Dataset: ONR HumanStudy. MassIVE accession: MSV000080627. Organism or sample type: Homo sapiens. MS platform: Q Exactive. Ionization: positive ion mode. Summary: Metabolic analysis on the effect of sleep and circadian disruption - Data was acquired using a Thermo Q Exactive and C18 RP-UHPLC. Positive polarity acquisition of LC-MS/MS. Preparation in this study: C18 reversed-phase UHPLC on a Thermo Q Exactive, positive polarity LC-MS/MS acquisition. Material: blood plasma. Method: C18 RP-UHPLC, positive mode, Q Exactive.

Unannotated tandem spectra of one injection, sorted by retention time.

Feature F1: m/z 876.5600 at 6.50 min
HIGH | 184.0734
MID | 86.0964, 146.9818
LOW | 60.0816, 124.9998, 185.0771, 264.2679

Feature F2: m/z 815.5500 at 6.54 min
HIGH | 184.0733
LOW | 86.0964, 124.9998, 185.0769, 186.0779

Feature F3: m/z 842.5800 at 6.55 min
HIGH | 184.0733
MID | 86.0963, 146.9816
LOW | 125.0007, 185.0791

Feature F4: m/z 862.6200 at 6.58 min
HIGH | 184.0733, 264.2679
MID | 86.0964, 265.2715
LOW | 104.1081, 146.9836, 252.2716, 264.2418, 282.2832, 520.5096, 521.5202

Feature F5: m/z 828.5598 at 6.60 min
HIGH | 184.0733
MID | 86.0964, 146.9818
LOW | 185.0772, 645.4961

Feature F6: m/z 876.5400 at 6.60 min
HIGH | 184.0733
MID | 86.0964, 146.9818
LOW | 124.9999, 185.0769

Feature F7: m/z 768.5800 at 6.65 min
HIGH | 184.0733
MID | 86.0964
LOW | 57.0703, 71.0857, 83.0855, 124.9998, 146.9818

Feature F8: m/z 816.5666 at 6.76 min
HIGH | 184.0733
MID | 86.0964
LOW | 125.0000, 146.9818, 185.0769, 186.0805

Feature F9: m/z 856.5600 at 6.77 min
HIGH | 184.0734
MID | 86.0963, 146.9819
LOW | 634.9046

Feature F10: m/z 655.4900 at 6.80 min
HIGH | 655.4897
MID | 317.2079
LOW | 137.0349, 143.0945, 231.2884, 287.1208, 318.2167, 649.2308

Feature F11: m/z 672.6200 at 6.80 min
HIGH | 672.6249
LOW | 90.0786, 135.0481, 184.0746, 393.4387, 467.4404, 505.4323

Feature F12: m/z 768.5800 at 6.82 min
HIGH | 184.0733
MID | 86.0964
LOW | 57.0703, 69.0701, 71.0857, 83.0855, 97.1011, 124.9999, 146.9818, 709.5121

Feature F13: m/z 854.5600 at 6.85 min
HIGH | 184.0733
MID | 86.0964, 146.9817
LOW | 124.9998, 184.0503, 185.0765, 671.5093

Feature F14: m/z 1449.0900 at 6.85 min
HIGH | 146.9818
MID | 86.0964, 184.0735
LOW | 67.0550, 81.0704, 95.0862, 625.5292, 626.5228, 750.5265, 808.5933, 809.5904, 810.6088

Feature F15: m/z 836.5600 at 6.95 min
HIGH | 146.9817, 184.0733
MID | 86.0964
LOW | 57.0704, 60.0815, 71.0862, 81.0707, 87.1005, 95.0864, 125.0003, 184.0503, 185.0790, 652.5485, 653.4864, 654.4882

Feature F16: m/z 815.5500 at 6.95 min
HIGH | 184.0734
LOW | 86.0964, 124.9998, 185.0769, 186.0778

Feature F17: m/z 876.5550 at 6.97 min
HIGH | 146.9818, 184.0733
MID | 86.0964
LOW | 81.0698, 95.0863, 124.9997, 184.0506, 185.0769, 625.5150, 808.5803

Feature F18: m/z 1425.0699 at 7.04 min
HIGH | 146.9817
MID | 86.0964, 184.0761
LOW | 57.0706, 81.0705, 95.0861, 625.5265, 759.5367, 808.5877, 809.5939

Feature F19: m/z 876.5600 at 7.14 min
HIGH | 146.9817, 184.0733
MID | 86.0964
LOW | 57.0708, 67.0550, 81.0699, 95.0854, 125.0000, 184.0507, 185.0763, 625.5139, 626.5195, 808.5813

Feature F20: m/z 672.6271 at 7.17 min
HIGH | 672.6266
MID | 184.0737
LOW | 54.0069, 76.1038, 87.0446, 91.9285, 97.9983, 98.0874, 98.9658, 160.9076, 167.0188, 248.0081, 339.1270, 392.1615, 527.7468, 532.9165

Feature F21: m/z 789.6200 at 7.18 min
HIGH | 184.0732
MID | 185.0768
LOW | 86.0963, 124.9998, 186.0776

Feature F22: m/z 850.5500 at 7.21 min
HIGH | 184.0734
MID | 86.0964, 146.9819
LOW | 125.0000, 184.0511, 185.0773

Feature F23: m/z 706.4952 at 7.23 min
HIGH | 439.2034, 495.2662
MID | 383.1405, 440.2066, 496.2694, 551.3290, 552.3319, 607.3908, 608.3942, 663.4533
LOW | 57.0698, 184.0732, 327.0773, 384.1436, 497.2718, 609.3983, 664.4571

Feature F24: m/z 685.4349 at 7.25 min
HIGH | 685.4348
LOW | 56.9324, 65.0252, 184.0764, 269.3015

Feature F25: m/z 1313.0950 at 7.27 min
HIGH | 264.2681
MID | 265.2716
LOW | 252.2680, 264.2414, 282.2786, 632.6320, 633.6349

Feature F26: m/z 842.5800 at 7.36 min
HIGH | 184.0734
MID | 86.0964, 146.9818
LOW | 125.0012, 185.0790

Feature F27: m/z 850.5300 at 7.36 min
HIGH | 184.0734
MID | 86.0964, 146.9819
LOW | 124.9998, 185.0769

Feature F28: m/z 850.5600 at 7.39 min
HIGH | 184.0734
MID | 86.0964, 146.9817
LOW | 125.0014, 185.0766

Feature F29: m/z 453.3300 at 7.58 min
HIGH | 187.0364
LOW | 194.2470, 200.8752, 320.7282, 413.2697

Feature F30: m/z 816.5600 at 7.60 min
HIGH | 184.0733
MID | 86.0963
LOW | 124.9999, 146.9816, 185.0768, 186.0777

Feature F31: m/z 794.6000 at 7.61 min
HIGH | 184.0733
MID | 86.0964, 146.9817
LOW | 57.0703, 60.0811, 71.0857, 95.0854, 124.9998, 250.2524

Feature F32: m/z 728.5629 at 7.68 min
HIGH | 184.0733
LOW | 67.0545, 69.0701, 81.0699, 86.0964, 95.0854, 124.9998, 337.2726, 338.2760, 392.2921
